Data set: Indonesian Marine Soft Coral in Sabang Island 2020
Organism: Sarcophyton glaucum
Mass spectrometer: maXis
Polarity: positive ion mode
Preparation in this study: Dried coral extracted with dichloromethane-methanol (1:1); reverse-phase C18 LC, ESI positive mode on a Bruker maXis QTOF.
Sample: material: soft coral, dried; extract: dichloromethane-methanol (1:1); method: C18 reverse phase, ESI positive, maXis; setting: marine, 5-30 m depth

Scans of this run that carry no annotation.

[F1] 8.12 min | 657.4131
main peaks (over 10%): 657.4130 / 655.4055 / 341.1988 / 339.1835 / 343.2144 / 355.1796 / 310.1808 / 357.1949 / 371.1755 / 356.1869 / 340.1884 / 373.1917 / 342.2041 / 337.1670
other peaks (up to 10%): 353.2009 / 338.1783 / 654.3906 / 311.1834 / 325.2020 / 325.1658 / 327.1805 / 185.1120 / 654.5345 / 173.1124 / 255.1237 / 375.2086 / 344.2176 / 283.1908

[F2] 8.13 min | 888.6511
main peaks (over 10%): 888.6479 / 104.0807 / 510.3911 / 482.3583 / 184.0546
other peaks (up to 10%): 870.6499 / 483.3614 / 511.3936 / 871.6390 / 572.3478 / 368.0446 / 701.6165 / 544.3159 / 886.6282 / 520.5137 / 886.5741 / 397.2335 / 105.0844 / 885.5544 / 98.9566 / 521.5090 / 464.3459 / 492.3769 / 86.0652 / 124.9750 / 803.5408 / 465.3561 / 545.3093

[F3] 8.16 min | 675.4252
main peaks (over 10%): 355.1806 / 675.4236 / 673.4180 / 339.1828 / 341.1976 / 343.2151 / 356.1851 / 325.1309 / 357.1930 / 359.2090 / 371.1732 / 672.3974 / 340.1921 / 373.1901 / 343.1823 / 337.1701 / 672.4380 / 339.1475 / 325.1999 / 372.1825 / 342.2079 / 655.4024 / 327.1810 / 338.1740 / 358.1979 / 344.2173 / 389.1908 / 311.1866

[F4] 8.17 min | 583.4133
main peaks (over 10%): 157.0795 / 145.0789 / 119.0605 / 297.1949 / 159.0957 / 173.1129 / 143.0629 / 121.0766 / 209.1146 / 171.0972 / 84.9992 / 161.1121 / 107.0590 / 197.1149 / 199.1304 / 133.0768 / 169.0810 / 309.2311 / 109.0741 / 195.0993 / 95.0565 / 207.1002 / 131.0619 / 183.0986 / 275.1682 / 223.1316 / 93.0429 / 259.1940

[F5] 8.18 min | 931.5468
main peaks (over 10%): 931.5454
other peaks (up to 10%): 566.5522 / 679.3283 / 655.3315 / 184.0542 / 656.3347 / 104.0804 / 567.5449 / 765.4578 / 766.4623 / 163.0561 / 929.6444 / 680.3367 / 873.5464 / 928.5623 / 368.0468 / 283.1917 / 928.6686 / 119.0618 / 355.1743 / 183.0957 / 912.5881 / 770.4879 / 213.1500 / 660.4592 / 929.5745 / 657.3356 / 339.1874

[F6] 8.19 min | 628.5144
main peaks (over 10%): 628.5153 / 145.0272 / 84.9996
other peaks (up to 10%): 625.4209 / 151.1254 / 626.4233 / 169.1392 / 144.0801 / 338.1734 / 204.1043 / 95.0575 / 109.0748 / 339.1852 / 626.5067 / 372.2611 / 355.1792 / 511.2341 / 325.2029 / 327.2135 / 257.2368 / 357.1940 / 371.1701 / 625.0401 / 309.2070 / 119.0622 / 557.2274 / 482.2101 / 221.1322

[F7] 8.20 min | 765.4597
main peaks (over 10%): 765.4573 / 489.2434 / 517.2761
other peaks (up to 10%): 490.2484 / 763.5051 / 518.2789 / 184.0546 / 133.0781 / 394.3204 / 762.5442 / 104.0796 / 428.3720 / 762.4688 / 299.1873 / 91.0269 / 339.1539 / 355.1812 / 339.1765 / 433.2914 / 305.1968 / 371.1748 / 147.0940 / 478.3240 / 145.0776 / 705.4299 / 745.5411 / 746.5504 / 356.2184

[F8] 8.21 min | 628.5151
main peaks (over 10%): 628.5143 / 151.1260 / 84.9997 / 625.4231
other peaks (up to 10%): 145.0272 / 626.4164 / 169.1386 / 95.0574 / 144.0782 / 204.1048 / 109.0754 / 355.1753 / 338.1783 / 325.2048 / 625.0355 / 626.5067 / 173.1104 / 121.0774 / 145.0800 / 371.1750 / 239.2204 / 357.1931 / 313.2582 / 372.2624 / 147.0973 / 149.0732 / 275.2447 / 87.0518

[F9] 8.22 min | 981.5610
main peaks (over 10%): 981.5607
other peaks (up to 10%): 679.3311 / 705.3507 / 680.3340 / 706.3482 / 819.4904 / 681.3402 / 347.0855 / 820.5144 / 517.2795 / 333.2304

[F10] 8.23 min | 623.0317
main peaks (over 10%): 623.0316 / 540.0042 / 477.9865 / 558.0148 / 393.9643 / 475.9901 / 455.9832
other peaks (up to 10%): 415.9669 / 413.9717 / 541.0059 / 331.9457 / 351.9522 / 457.9786 / 355.1792 / 289.9319 / 329.9479

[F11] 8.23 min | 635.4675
main peaks (over 10%): 333.2330 / 635.4622 / 107.0595 / 285.2083 / 161.1097 / 159.0943 / 147.0950 / 201.1449 / 171.0963 / 131.0613 / 175.1281 / 199.1311 / 145.0785 / 633.4241 / 338.1780 / 267.1992 / 337.1686 / 185.1131 / 119.0590 / 109.0730 / 133.0781 / 105.0431 / 197.1156 / 187.1289 / 173.1114 / 315.1854 / 632.4528 / 241.1782

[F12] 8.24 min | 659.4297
main peaks (over 10%): 659.4289 / 339.1835 / 657.4155 / 341.1976 / 343.2162 / 337.1698 / 357.1944 / 355.1783 / 656.4202 / 340.1875 / 342.2038 / 656.5475
other peaks (up to 10%): 325.2030 / 338.1714 / 359.2134 / 327.2183 / 356.1849 / 344.2196 / 371.1742 / 84.9996 / 373.1887 / 326.2048 / 353.1648 / 107.0603 / 532.4719 / 327.1859 / 329.2040 / 311.1841

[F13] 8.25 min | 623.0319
main peaks (over 10%): 623.0312 / 540.0035 / 477.9858 / 558.0143 / 393.9637 / 475.9896 / 455.9824 / 415.9668 / 413.9705
other peaks (up to 10%): 331.9443 / 541.0065 / 457.9785 / 289.9312 / 351.9518 / 478.9857 / 353.9459 / 290.9156 / 269.9242 / 395.9605 / 291.9261

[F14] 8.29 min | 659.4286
main peaks (over 10%): 659.4301 / 657.4164 / 339.1841 / 341.1985 / 355.1794 / 357.1960 / 656.4230 / 343.2145 / 340.1863 / 371.1740 / 297.1958 / 356.1846 / 359.2076 / 325.2042 / 84.9989 / 327.2207 / 373.1921 / 342.2013 / 358.1994 / 656.5470
other peaks (up to 10%): 311.1843 / 327.1877 / 343.1797 / 338.1698 / 133.0783 / 375.2038 / 389.1905 / 310.1814

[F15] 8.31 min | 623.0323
main peaks (over 10%): 623.0327 / 540.0044 / 477.9852 / 558.0156 / 393.9638 / 475.9903 / 455.9828 / 415.9680 / 541.0076
other peaks (up to 10%): 413.9702 / 331.9434 / 351.9524 / 289.9324 / 457.9806

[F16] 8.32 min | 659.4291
main peaks (over 10%): 659.4286 / 355.1793 / 657.4184 / 339.1826 / 357.1953 / 341.1975 / 656.4199
other peaks (up to 10%): 343.2151 / 340.1883 / 371.1753 / 325.2035 / 356.1822 / 373.1894 / 297.1952 / 358.1993 / 359.2084 / 85.0002 / 343.1783 / 353.1590 / 372.1810 / 327.2183 / 342.2025 / 375.2026 / 329.1983 / 656.5430 / 107.0585 / 105.0424 / 311.1887

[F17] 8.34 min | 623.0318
main peaks (over 10%): 623.0323 / 540.0042 / 477.9863 / 558.0163 / 393.9643 / 475.9900 / 455.9828 / 413.9703
other peaks (up to 10%): 541.0099 / 415.9669 / 331.9446 / 289.9330 / 351.9515 / 457.9806 / 478.9826 / 353.9471 / 373.9572 / 395.9608

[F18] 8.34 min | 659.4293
main peaks (over 10%): 659.4294 / 657.4185
other peaks (up to 10%): 339.1833 / 355.1794 / 656.4196 / 341.1989 / 357.1949 / 371.1747 / 343.2142 / 340.1905 / 356.1862 / 343.1774 / 325.2072 / 373.1872 / 638.4110 / 327.1839 / 372.1800 / 311.1882 / 639.4135 / 342.2036 / 310.1786 / 327.2223 / 375.2001 / 337.1720 / 359.2132 / 358.2009 / 135.0562 / 299.1472

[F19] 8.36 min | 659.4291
main peaks (over 10%): 659.4283
other peaks (up to 10%): 657.4153 / 656.4201 / 339.1842 / 355.1795 / 341.2013 / 357.1954 / 371.1734 / 343.2142 / 638.4129 / 325.2058 / 340.1843 / 327.2201 / 639.4148 / 343.1823 / 311.1829 / 356.1823 / 342.2041 / 310.1786 / 373.1930 / 359.2085 / 358.1979 / 375.2075 / 323.1923 / 131.0616 / 337.1644 / 353.1652 / 641.4160

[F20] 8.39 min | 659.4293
main peaks (over 10%): 659.4278 / 657.4162 / 341.2007 / 339.1840 / 355.1788 / 343.2145 / 357.1918 / 371.1728 / 656.4140 / 356.1850 / 340.1866 / 359.2080 / 325.2054 / 373.1893
other peaks (up to 10%): 343.1815 / 327.2214 / 342.2063 / 375.2061 / 310.1806 / 327.1843 / 344.2191 / 163.0527 / 372.1797 / 385.1931 / 358.2018 / 656.5381 / 369.1612 / 326.2069

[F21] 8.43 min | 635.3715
main peaks (over 10%): 337.1675 / 338.1717 / 635.3732
other peaks (up to 10%): 321.1720 / 633.4205 / 632.4222 / 339.1774 / 327.2214 / 355.1776 / 322.1768 / 324.1947 / 133.0779 / 572.3905 / 131.0623 / 340.1822 / 145.0777

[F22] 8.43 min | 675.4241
main peaks (over 10%): 675.4239 / 341.1991 / 339.1816 / 673.4252 / 355.1783 / 357.1954 / 371.1742 / 356.1857 / 343.2167 / 340.1907 / 325.2036 / 672.4209 / 375.2400 / 373.1904 / 359.2110 / 343.1784 / 342.2019 / 325.1339 / 327.2182 / 311.1858 / 329.2316
other peaks (up to 10%): 389.1861 / 367.3084 / 327.1855 / 369.1620 / 373.2199 / 217.1049 / 299.1490

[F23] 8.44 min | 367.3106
main peaks (over 10%): 367.3096
other peaks (up to 10%): 365.1461 / 309.1568 / 327.2150 / 147.0944 / 327.2457 / 123.0159 / 95.0586 / 179.0907 / 148.9905 / 158.9841 / 203.0882 / 117.0452 / 364.8002 / 212.1484 / 130.9763

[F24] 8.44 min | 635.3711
main peaks (over 10%): 337.1684 / 338.1720 / 321.1718 / 635.3719 / 632.4131
other peaks (up to 10%): 355.1796 / 633.4244 / 339.1775 / 327.2193 / 322.1773 / 356.1844 / 324.1974 / 323.1874 / 119.0599 / 147.0956 / 572.3950 / 231.1217 / 135.0559 / 297.1740 / 340.1887 / 84.9990 / 325.1977 / 159.0591 / 157.0807 / 149.0754 / 205.0683 / 353.1595 / 93.0428

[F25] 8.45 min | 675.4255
main peaks (over 10%): 675.4266 / 341.2012 / 673.4584 / 673.4161 / 339.1827 / 371.1753 / 357.1952 / 359.2120 / 343.2149 / 356.1851 / 355.1794 / 325.2054 / 325.1315 / 317.1617 / 342.2042 / 329.2317 / 340.1889 / 373.1880 / 315.1450 / 672.4169 / 629.4205 / 375.2418 / 372.1790 / 369.1567 / 323.1888 / 387.1715 / 367.3092 / 337.1683

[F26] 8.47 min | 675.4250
main peaks (over 10%): 673.4529 / 341.1989 / 673.4068 / 339.1832 / 675.4294 / 355.1790 / 371.1756 / 357.1935 / 359.2109 / 373.1891 / 343.2173 / 672.3993 / 325.2032 / 356.1868 / 315.1463 / 387.1741 / 340.1899 / 342.2053 / 358.1974 / 329.2353 / 327.1841 / 369.1589 / 360.2198 / 613.4395 / 338.1752 / 317.1614 / 301.1733 / 327.2197

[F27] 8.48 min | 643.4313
main peaks (over 10%): 516.4749 / 643.4318 / 498.4643 / 260.2242 / 517.4789 / 641.4184 / 499.4653 / 334.3016 / 357.1940 / 339.1811 / 341.2008 / 388.1983 / 355.1793
other peaks (up to 10%): 518.4813 / 640.4054 / 261.2265 / 109.0754 / 343.2136 / 95.0578 / 123.0928 / 243.1952 / 325.2039 / 335.3059 / 356.1833 / 500.4701 / 280.2504 / 640.5148 / 359.2084

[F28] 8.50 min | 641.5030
main peaks (over 10%): 516.4753 / 498.4641 / 517.4795 / 260.2238 / 499.4675 / 334.3010 / 339.1829 / 338.1759 / 639.4050 / 95.0581 / 109.0750 / 355.1784 / 518.4833
other peaks (up to 10%): 123.0926 / 357.1949 / 261.2278 / 500.4706 / 341.1989 / 243.1975 / 332.2842 / 335.3049 / 165.1437 / 280.2509 / 126.0075 / 145.0790 / 324.1947 / 81.0396 / 121.0759

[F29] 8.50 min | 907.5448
main peaks (over 10%): 907.5445
other peaks (up to 10%): 659.3599 / 851.5561 / 767.4736 / 660.3666 / 768.4777 / 852.5653 / 651.2972 / 745.4914 / 904.5952 / 905.5745 / 538.5262 / 184.0568 / 313.2649 / 769.4604 / 195.0980 / 904.7575 / 489.2538 / 518.4952 / 385.2043 / 497.2928 / 904.4225 / 905.3972 / 315.1857 / 746.4923 / 137.0387 / 905.7669 / 848.5265

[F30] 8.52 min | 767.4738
main peaks (over 10%): 767.4736 / 491.2584 / 517.2761
other peaks (up to 10%): 492.2619 / 518.2776 / 765.5130 / 333.2338 / 764.5677 / 765.5767 / 493.2623 / 135.0941 / 519.2797 / 307.2164 / 147.0938 / 184.0546 / 119.0615 / 161.1115 / 133.0793 / 331.2181 / 259.1929 / 159.0950 / 121.0759 / 469.2777 / 91.0110 / 84.9981 / 746.5633
